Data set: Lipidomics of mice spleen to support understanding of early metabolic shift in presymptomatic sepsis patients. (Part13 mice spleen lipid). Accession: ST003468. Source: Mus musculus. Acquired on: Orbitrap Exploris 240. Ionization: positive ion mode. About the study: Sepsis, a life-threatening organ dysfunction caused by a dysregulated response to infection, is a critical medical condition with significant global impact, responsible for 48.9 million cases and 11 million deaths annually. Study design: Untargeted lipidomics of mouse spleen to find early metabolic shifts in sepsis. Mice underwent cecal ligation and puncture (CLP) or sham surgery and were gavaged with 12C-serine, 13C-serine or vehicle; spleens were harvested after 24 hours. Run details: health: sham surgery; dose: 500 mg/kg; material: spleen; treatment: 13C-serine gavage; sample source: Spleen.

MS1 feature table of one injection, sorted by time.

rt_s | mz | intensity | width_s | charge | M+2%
32 | 241.215 | 1.5e6 | 3 | - | -
33 | 221.170 | 2.1e6 | 3 | - | -
33 | 521.336 | 1.8e6 | 3 | - | -
33 | 362.759 | 1.6e6 | 3 | - | -
33 | 256.851 | 1.4e6 | 3 | - | -
33 | 441.333 | 9.7e5 | 3 | - | -
33 | 265.196 | 8.6e5 | 3 | - | -
33 | 235.185 | 7.9e5 | 4 | - | -
33 | 469.364 | 7.7e5 | 3 | 1 | -
33 | 315.204 | 6.4e5 | 3 | - | -
33 | 406.785 | 5.6e5 | 3 | - | -
33 | 456.793 | 4.6e5 | 3 | - | -
33 | 529.385 | 4.0e5 | 3 | - | -
33 | 241.204 | 3.4e5 | 2 | - | -
33 | 467.301 | 2.4e5 | 2 | - | -
33 | 511.328 | 2.2e5 | 2 | - | -
33 | 258.170 | 2.2e5 | 3 | - | -
34 | 564.359 | 1.8e6 | 3 | 1 | -
34 | 608.385 | 1.7e6 | 5 | 1 | -
34 | 246.206 | 1.2e6 | 3 | - | -
34 | 629.401 | 9.8e5 | 3 | - | -
34 | 652.412 | 9.8e5 | 4 | 1 | -
34 | 204.123 | 9.5e5 | 3 | - | -
34 | 696.438 | 6.2e5 | 3 | - | -
34 | 740.465 | 3.9e5 | 3 | - | -
34 | 585.375 | 1.3e6 | 5 | 1 | -
34 | 504.348 | 5.2e5 | 3 | - | -
34 | 293.191 | 4.6e5 | 3 | - | -
34 | 307.044 | 4.1e5 | 3 | - | -
35 | 217.105 | 1.6e6 | 3 | - | -
35 | 328.233 | 1.3e6 | 4 | - | -
35 | 216.196 | 1.2e6 | 3 | - | -
35 | 360.238 | 1.1e6 | 4 | - | -
35 | 284.207 | 6.8e5 | 4 | - | -
36 | 244.227 | 2.0e6 | 4 | - | -
36 | 248.222 | 2.0e6 | 3 | - | -
36 | 351.243 | 1.5e6 | 5 | 3 | -
36 | 330.227 | 1.2e6 | 4 | - | -
36 | 358.244 | 1.0e6 | 4 | - | -
36 | 419.775 | 1.7e6 | 3 | - | -
36 | 257.180 | 1.3e6 | 3 | - | -
36 | 325.222 | 1.2e6 | 4 | - | -
36 | 598.383 | 9.2e5 | 5 | - | -
37 | 743.433 | 9.1e5 | 5 | - | -
38 | 471.307 | 8.4e5 | 4 | - | -
38 | 224.084 | 1.3e6 | 3 | - | -
38 | 388.241 | 7.0e5 | 7 | - | -
38 | 857.463 | 6.5e5 | 3 | - | -
38 | 316.238 | 5.3e5 | 4 | - | -
39 | 391.011 | 1.6e6 | 3 | - | -
39 | 309.227 | 1.3e6 | 5 | - | -
39 | 375.210 | 8.9e5 | 5 | - | -
39 | 207.159 | 3.9e5 | 3 | - | -
40 | 367.269 | 2.0e6 | 5 | - | -
40 | 384.296 | 1.8e6 | 4 | - | -
40 | 233.074 | 5.2e5 | 3 | - | -
40 | 226.180 | 4.9e5 | 5 | - | -
40 | 698.390 | 4.5e5 | 4 | - | -
40 | 724.966 | 1.8e6 | 10 | 2 | -
40 | 445.636 | 1.5e6 | 6 | 3 | -
40 | 483.647 | 1.3e6 | 10 | 3 | -
40 | 442.337 | 9.0e5 | 5 | - | -
40 | 388.394 | 5.6e5 | 5 | - | -
40 | 540.359 | 4.9e5 | 4 | - | -
40 | 360.362 | 3.6e5 | 3 | - | -
41 | 399.070 | 1.5e6 | 3 | - | -
41 | 667.950 | 1.3e6 | 7 | 2 | -
41 | 431.042 | 1.1e6 | 3 | - | -
41 | 446.305 | 6.2e5 | 5 | - | -
41 | 401.068 | 4.0e5 | 3 | - | -
41 | 438.416 | 3.9e5 | 3 | - | -
41 | 250.178 | 3.4e5 | 3 | - | -
42 | 439.101 | 1.3e6 | 3 | - | -
42 | 228.196 | 6.4e5 | 4 | - | -
43 | 206.077 | 1.6e6 | 2 | - | -
43 | 263.085 | 1.3e6 | 3 | - | -
43 | 463.364 | 1.9e6 | 2 | - | -
43 | 421.317 | 1.4e6 | 5 | - | -
43 | 627.385 | 1.3e6 | 8 | - | -
43 | 219.712 | 8.2e5 | 14 | - | -
45 | 279.122 | 1.8e6 | 4 | - | -
45 | 325.026 | 1.8e6 | 3 | - | -
45 | 297.133 | 1.4e6 | 4 | - | -
45 | 486.266 | 1.1e6 | 6 | - | -
45 | 227.450 | 1.8e6 | 3 | - | -
45 | 277.107 | 1.7e6 | 3 | - | -
45 | 483.249 | 1.4e6 | 4 | - | -
45 | 441.208 | 1.4e6 | 4 | - | -
45 | 996.601 | 1.3e6 | 8 | - | -
47 | 514.297 | 1.7e6 | 7 | - | -
47 | 530.311 | 1.2e6 | 3 | - | -
47 | 500.302 | 1.1e6 | 5 | - | -
47 | 443.206 | 5.6e5 | 3 | - | -
47 | 295.101 | 1.6e6 | 3 | - | -
47 | 367.104 | 1.1e6 | 3 | - | -
47 | 483.981 | 9.4e5 | 3 | - | -
47 | 725.970 | 5.4e5 | 3 | - | -
48 | 640.393 | 1.5e6 | 10 | - | -
48 | 357.023 | 7.9e5 | 4 | - | -
49 | 429.227 | 6.7e5 | 3 | - | -
49 | 217.079 | 3.3e5 | 2 | - | -
49 | 911.567 | 2.5e5 | 3 | - | -
49 | 390.219 | 1.2e6 | 3 | - | -
49 | 214.253 | 7.5e5 | 3 | - | -
49 | 540.363 | 6.5e5 | 6 | - | -
49 | 579.043 | 3.1e5 | 3 | - | -
49 | 411.127 | 3.1e5 | 4 | - | -
49 | 712.917 | 2.6e5 | 2 | - | -
49 | 810.543 | 1.9e5 | 5 | - | -
49 | 356.070 | 1.8e5 | 3 | - | -
49 | 802.498 | 1.7e5 | 3 | - | -
49 | 413.073 | 1.6e5 | 3 | - | -
50 | 335.133 | 7.0e5 | 5 | 1 | -
50 | 288.290 | 4.8e5 | 6 | - | -
50 | 471.340 | 3.2e5 | 3 | - | -
50 | 381.120 | 3.1e5 | 4 | - | -
51 | 472.306 | 6.3e5 | 3 | 1 | -
51 | 755.469 | 3.1e5 | 4 | - | -
51 | 214.918 | 3.1e5 | 72 | - | -
51 | 399.217 | 3.0e5 | 4 | - | -
51 | 203.143 | 2.0e5 | 3 | - | -
51 | 558.422 | 1.9e5 | 8 | - | -
51 | 397.054 | 1.6e5 | 5 | - | -
51 | 449.327 | 3.0e5 | 4 | 2 | -
51 | 253.180 | 2.9e5 | 3 | - | -
51 | 348.059 | 2.5e5 | 4 | - | -
51 | 880.621 | 2.4e5 | 4 | 1 | -
52 | 307.032 | 7.7e5 | 3 | 1 | 45
52 | 792.568 | 7.0e5 | 5 | 1 | 12
52 | 452.322 | 6.2e5 | 3 | 1 | 26
52 | 533.285 | 4.7e5 | 4 | 1 | -
52 | 836.594 | 4.0e5 | 5 | 1 | -
52 | 427.314 | 3.3e5 | 5 | 2 | -
52 | 460.198 | 3.1e5 | 4 | 1 | -
52 | 477.223 | 2.8e5 | 4 | - | -
52 | 514.395 | 1.9e5 | 7 | 1 | -
53 | 567.364 | 1.4e6 | 3 | 1 | 6
53 | 748.541 | 1.2e6 | 5 | 1 | 15
53 | 414.228 | 9.9e5 | 4 | 1 | -
53 | 339.153 | 8.2e5 | 6 | 1 | -
53 | 283.126 | 5.9e5 | 5 | 1 | -
53 | 224.063 | 5.1e5 | 4 | - | -
53 | 304.300 | 3.8e5 | 5 | - | -
53 | 442.259 | 3.7e5 | 5 | - | -
53 | 433.782 | 2.7e5 | 7 | - | -
53 | 353.049 | 2.4e5 | 3 | - | -
53 | 399.045 | 2.1e5 | 3 | - | -
53 | 597.375 | 2.0e5 | 9 | - | -
53 | 848.515 | 1.9e5 | 9 | - | -
53 | 586.337 | 1.7e5 | 5 | 1 | -
53 | 456.274 | 1.7e5 | 3 | - | -
53 | 405.301 | 1.7e5 | 5 | 2 | -
53 | 297.082 | 1.1e6 | 4 | - | -
53 | 450.204 | 8.2e5 | 3 | 1 | 36
53 | 225.043 | 6.9e5 | 4 | - | -
53 | 866.555 | 5.7e5 | 9 | 2 | -
53 | 337.075 | 5.4e5 | 4 | 1 | -
53 | 225.061 | 3.7e5 | 4 | - | -
53 | 492.251 | 3.4e5 | 3 | 1 | -
53 | 458.290 | 3.4e5 | 3 | - | -
53 | 251.128 | 2.5e5 | 3 | - | -
53 | 1279.779 | 2.4e5 | 7 | - | -
53 | 298.082 | 2.3e5 | 3 | - | -
53 | 642.400 | 2.1e5 | 5 | 1 | -
53 | 804.491 | 2.0e5 | 9 | 1 | -
53 | 227.022 | 1.9e5 | 4 | - | -
53 | 299.078 | 1.8e5 | 3 | - | -
53 | 315.093 | 1.7e5 | 3 | - | -
53 | 331.217 | 1.7e5 | 3 | - | -
54 | 704.516 | 1.7e6 | 5 | 1 | 10
54 | 516.332 | 8.4e5 | 4 | 1 | -
54 | 578.039 | 7.8e5 | 10 | 3 | -
54 | 478.236 | 7.4e5 | 3 | 1 | 30
54 | 530.348 | 5.6e5 | 4 | 1 | -
54 | 427.264 | 3.2e5 | 8 | - | -
54 | 430.259 | 3.1e5 | 3 | - | -
54 | 434.032 | 2.8e5 | 9 | - | -
54 | 552.353 | 2.0e5 | 3 | - | -
54 | 760.463 | 2.0e5 | 12 | 1 | -
54 | 868.060 | 1.9e5 | 5 | - | -
54 | 544.387 | 1.8e5 | 3 | 2 | -
54 | 265.079 | 6.8e5 | 4 | 1 | -
54 | 426.342 | 1.6e5 | 8 | - | -
55 | 500.361 | 3.0e5 | 5 | 2 | -
55 | 381.254 | 2.1e5 | 4 | - | -
55 | 522.374 | 2.1e5 | 5 | 2 | -
56 | 456.335 | 4.6e5 | 5 | 2 | -
56 | 350.173 | 4.2e5 | 3 | - | -
56 | 478.348 | 3.8e5 | 5 | 2 | -
56 | 440.337 | 1.9e5 | 3 | - | -
56 | 558.384 | 1.8e5 | 4 | 2 | -
56 | 384.192 | 4.3e5 | 4 | 1 | -
56 | 310.235 | 3.7e5 | 3 | - | -
56 | 894.636 | 3.3e5 | 5 | 1 | -
56 | 536.372 | 3.0e5 | 4 | 2 | -
57 | 434.322 | 4.5e5 | 5 | 2 | -
57 | 514.358 | 3.9e5 | 4 | 2 | -
57 | 512.415 | 2.9e5 | 10 | 1 | -
58 | 806.584 | 8.6e5 | 5 | 1 | 13
58 | 850.609 | 4.9e5 | 5 | 1 | 15
58 | 492.345 | 4.7e5 | 4 | 2 | -
58 | 292.165 | 2.1e5 | 3 | - | -
58 | 966.657 | 2.0e5 | 4 | 1 | -
58 | 470.332 | 7.0e5 | 4 | 2 | -
58 | 244.227 | 2.8e5 | 3 | - | -
59 | 762.557 | 1.3e6 | 6 | 1 | 12
59 | 503.114 | 1.2e6 | 5 | 1 | 15
59 | 448.319 | 6.0e5 | 4 | 2 | -
59 | 425.775 | 5.5e5 | 7 | 2 | -
59 | 922.630 | 4.1e5 | 4 | 1 | -
59 | 565.036 | 3.9e5 | 5 | 1 | 48
59 | 412.309 | 2.7e5 | 6 | 2 | -
59 | 457.252 | 2.5e5 | 3 | - | -
59 | 452.394 | 1.7e5 | 15 | - | -
60 | 718.531 | 1.9e6 | 5 | 1 | 10
60 | 396.332 | 1.7e6 | 5 | 1 | 3
60 | 878.604 | 7.3e5 | 4 | 1 | 16
60 | 379.306 | 5.7e5 | 8 | 1 | -
60 | 372.311 | 3.9e5 | 4 | 1 | -
60 | 269.247 | 1.7e5 | 4 | - | -
60 | 834.578 | 1.8e6 | 3 | 1 | 12
60 | 494.324 | 1.1e6 | 7 | 1 | 5
60 | 442.295 | 5.2e5 | 3 | 1 | -
60 | 305.168 | 3.9e5 | 3 | 1 | -
60 | 426.306 | 2.8e5 | 4 | 2 | -
60 | 369.206 | 2.4e5 | 3 | - | -
60 | 380.337 | 2.1e5 | 10 | - | -
61 | 335.279 | 1.2e6 | 5 | 1 | -
61 | 352.306 | 5.7e5 | 9 | 1 | -
61 | 633.352 | 3.5e5 | 3 | 1 | 30
61 | 285.161 | 2.8e5 | 3 | - | -
61 | 408.368 | 2.6e5 | 10 | 1 | -
61 | 351.243 | 2.6e5 | 3 | - | -
61 | 522.326 | 1.9e5 | 12 | - | -
61 | 229.099 | 1.7e5 | 3 | - | -
61 | 375.096 | 1.7e5 | 6 | - | -
62 | 850.542 | 1.1e6 | 7 | 1 | 15
62 | 485.356 | 2.0e5 | 6 | - | -
62 | 507.369 | 1.8e5 | 5 | 2 | -
62 | 526.293 | 1.9e6 | 3 | 1 | -
62 | 416.337 | 4.9e5 | 5 | 1 | -
62 | 515.261 | 3.5e5 | 5 | - | -
62 | 277.216 | 3.0e5 | 3 | - | -
62 | 356.288 | 2.4e5 | 4 | - | -
62 | 430.404 | 2.2e5 | 3 | - | -
62 | 316.321 | 1.8e5 | 3 | - | -
63 | 463.342 | 2.7e5 | 5 | 2 | -
63 | 398.326 | 2.0e5 | 5 | - | -
64 | 781.982 | 8.8e5 | 7 | 2 | -
64 | 864.625 | 3.5e5 | 4 | 1 | -
64 | 478.177 | 2.6e5 | 4 | - | -
64 | 354.181 | 2.4e5 | 4 | - | -
64 | 441.330 | 2.2e5 | 7 | 2 | -
64 | 228.269 | 2.1e5 | 3 | - | -
64 | 908.652 | 1.9e5 | 5 | - | -
64 | 505.078 | 1.7e5 | 10 | - | -
64 | 202.078 | 2.0e6 | 5 | 1 | -
64 | 225.060 | 1.9e6 | 4 | - | -
64 | 355.070 | 1.8e6 | 4 | 1 | 19
64 | 227.022 | 9.4e5 | 4 | - | -
64 | 282.051 | 7.0e5 | 4 | - | -
64 | 248.059 | 7.0e5 | 4 | - | -
64 | 207.032 | 5.5e5 | 3 | - | -
64 | 448.185 | 5.0e5 | 4 | 1 | -
64 | 283.048 | 4.8e5 | 3 | - | -
64 | 521.657 | 4.8e5 | 11 | 3 | -
64 | 406.138 | 4.1e5 | 3 | 1 | -
64 | 226.042 | 4.1e5 | 4 | - | -
64 | 420.154 | 3.8e5 | 5 | 1 | -
64 | 227.040 | 3.5e5 | 4 | - | -
64 | 341.109 | 3.3e5 | 4 | - | -
64 | 322.078 | 3.0e5 | 3 | - | -
64 | 283.030 | 2.7e5 | 5 | - | -
64 | 229.001 | 2.4e5 | 4 | - | -
64 | 455.101 | 2.1e5 | 4 | - | -
64 | 250.038 | 2.1e5 | 3 | - | -
65 | 554.288 | 1.9e6 | 4 | 1 | -
65 | 572.335 | 6.2e5 | 4 | 1 | -
65 | 820.599 | 4.3e5 | 5 | 1 | -
65 | 369.199 | 4.1e5 | 4 | 1 | -
65 | 203.086 | 3.3e5 | 5 | - | -
65 | 549.045 | 2.1e5 | 3 | - | -
65 | 634.756 | 1.8e5 | 11 | - | -
65 | 419.317 | 1.6e5 | 7 | - | -
66 | 448.342 | 1.2e6 | 4 | 1 | -
66 | 233.190 | 5.5e5 | 3 | - | -
66 | 393.106 | 2.0e5 | 4 | - | -
66 | 620.358 | 1.4e6 | 4 | 1 | 11
66 | 564.296 | 1.1e6 | 4 | 1 | -
66 | 776.573 | 6.1e5 | 6 | 1 | -
66 | 442.352 | 5.4e5 | 4 | 1 | -
66 | 592.327 | 4.9e5 | 3 | - | -
66 | 303.232 | 3.5e5 | 4 | - | -
66 | 547.269 | 3.5e5 | 3 | 1 | -
66 | 672.434 | 3.2e5 | 8 | 3 | -
66 | 504.576 | 2.9e5 | 7 | - | -
67 | 732.547 | 7.8e5 | 7 | 1 | -
67 | 397.054 | 4.2e5 | 7 | 1 | 43
67 | 504.827 | 2.6e5 | 7 | - | -
67 | 438.081 | 2.2e5 | 7 | - | -
68 | 424.342 | 1.2e6 | 4 | 1 | -
68 | 291.253 | 8.0e5 | 4 | - | -
68 | 335.133 | 5.4e5 | 7 | 1 | -
68 | 528.309 | 4.4e5 | 4 | 1 | -
68 | 478.293 | 3.5e5 | 3 | 1 | -
68 | 384.347 | 3.2e5 | 3 | - | -
68 | 688.521 | 9.3e5 | 5 | 1 | 9
68 | 393.321 | 6.4e5 | 5 | 1 | -
69 | 644.495 | 1.0e6 | 5 | 1 | 10
69 | 224.128 | 9.2e5 | 83 | - | -
69 | 510.400 | 1.9e5 | 3 | - | -
70 | 349.295 | 1.5e6 | 5 | 1 | -
70 | 355.284 | 1.0e6 | 7 | - | -
70 | 366.321 | 8.0e5 | 5 | 1 | -
70 | 422.384 | 2.6e5 | 5 | 1 | -
70 | 394.352 | 2.5e5 | 7 | 1 | -
70 | 400.415 | 1.7e6 | 4 | 1 | -
70 | 438.343 | 1.5e6 | 3 | 1 | -
70 | 546.356 | 1.1e6 | 4 | 1 | 5
70 | 600.468 | 1.1e6 | 7 | 1 | 7
70 | 418.353 | 5.4e5 | 6 | 1 | -
70 | 395.277 | 4.6e5 | 6 | 1 | -
70 | 373.295 | 2.7e5 | 7 | - | -
70 | 494.405 | 2.1e5 | 3 | - | -
70 | 390.322 | 1.9e5 | 4 | - | -
70 | 446.384 | 1.8e5 | 7 | - | -
70 | 466.374 | 1.8e5 | 3 | - | -
70 | 432.369 | 1.7e5 | 5 | - | -
70 | 421.316 | 1.6e5 | 4 | - | -
71 | 305.269 | 6.5e5 | 5 | 1 | -
71 | 556.304 | 5.0e5 | 4 | 1 | -
71 | 378.358 | 1.8e5 | 5 | 1 | -
71 | 506.288 | 1.6e5 | 3 | - | -
72 | 394.316 | 3.7e5 | 4 | 1 | -
72 | 556.442 | 1.1e6 | 7 | 1 | 7
72 | 377.290 | 3.1e5 | 3 | - | -
72 | 366.337 | 2.0e5 | 4 | 1 | -
73 | 227.201 | 2.2e5 | 5 | 1 | -
73 | 606.379 | 2.1e5 | 3 | 1 | -
74 | 512.416 | 1.1e6 | 6 | 1 | 6
74 | 790.589 | 2.3e5 | 7 | 1 | -
74 | 567.364 | 1.8e5 | 7 | 2 | -
74 | 282.279 | 1.8e6 | 3 | 1 | 6
74 | 300.290 | 1.1e6 | 3 | 1 | 7
74 | 415.073 | 4.0e5 | 3 | 1 | 26
74 | 746.562 | 2.7e5 | 9 | 1 | -
74 | 261.221 | 2.2e5 | 5 | - | -
75 | 468.389 | 1.1e6 | 7 | 1 | -
75 | 776.573 | 2.7e5 | 4 | 1 | -
76 | 359.125 | 2.3e5 | 7 | 1 | -
76 | 732.547 | 5.3e5 | 4 | 1 | -
76 | 616.050 | 3.6e5 | 13 | 3 | -
76 | 702.536 | 3.5e5 | 9 | 1 | -
76 | 923.571 | 2.8e5 | 13 | 2 | -
77 | 424.363 | 8.4e5 | 7 | 1 | -
77 | 341.247 | 3.3e5 | 5 | 1 | -
77 | 381.240 | 1.9e5 | 4 | 1 | -
77 | 330.337 | 1.1e6 | 4 | 1 | -
77 | 688.521 | 7.4e5 | 4 | 1 | 9
77 | 284.331 | 6.5e5 | 4 | 1 | -
77 | 548.386 | 4.8e5 | 4 | 1 | -
77 | 658.510 | 4.1e5 | 12 | 1 | -
77 | 475.297 | 3.2e5 | 3 | 1 | 17
77 | 492.324 | 3.0e5 | 4 | 1 | -
78 | 572.371 | 8.1e5 | 4 | 1 | 8
78 | 370.295 | 2.9e5 | 4 | 1 | -
78 | 407.337 | 1.8e5 | 7 | - | -
79 | 644.495 | 1.2e6 | 4 | 1 | 7
79 | 380.337 | 3.3e5 | 6 | 1 | -
79 | 293.247 | 1.9e5 | 4 | - | -
79 | 363.310 | 5.4e5 | 6 | 1 | -
79 | 614.484 | 5.1e5 | 11 | 1 | 10
79 | 298.347 | 1.9e5 | 4 | - | -
80 | 524.334 | 2.0e5 | 4 | - | -
81 | 600.468 | 1.7e6 | 4 | 1 | 6
81 | 570.458 | 5.2e5 | 12 | 1 | -
81 | 518.322 | 5.2e5 | 4 | 1 | -
81 | 580.292 | 2.8e5 | 4 | - | -
81 | 466.141 | 2.3e5 | 4 | 1 | 28
81 | 431.104 | 1.9e5 | 3 | - | -
81 | 302.305 | 5.3e5 | 4 | 1 | 20
82 | 357.240 | 9.7e5 | 4 | 1 | -
82 | 530.324 | 5.2e5 | 4 | - | -
82 | 285.221 | 5.0e5 | 3 | 1 | -
82 | 380.316 | 3.4e5 | 4 | 1 | -
82 | 309.242 | 3.0e5 | 5 | 1 | -
82 | 319.284 | 3.0e5 | 5 | 1 | -
82 | 373.214 | 2.5e5 | 3 | - | -
82 | 267.211 | 1.6e5 | 3 | - | -
83 | 526.431 | 5.8e5 | 9 | 1 | -
83 | 449.079 | 3.4e5 | 3 | - | -
83 | 483.409 | 2.2e5 | 2 | - | -
84 | 270.316 | 1.2e6 | 5 | 1 | -
84 | 402.359 | 4.5e5 | 3 | - | -
85 | 454.293 | 1.4e6 | 3 | 1 | -
85 | 528.392 | 1.1e6 | 5 | - | -
85 | 219.174 | 5.8e5 | 3 | - | -
85 | 551.381 | 4.3e5 | 4 | - | -
85 | 248.059 | 1.8e6 | 4 | - | -
85 | 494.173 | 1.4e6 | 5 | 1 | 40
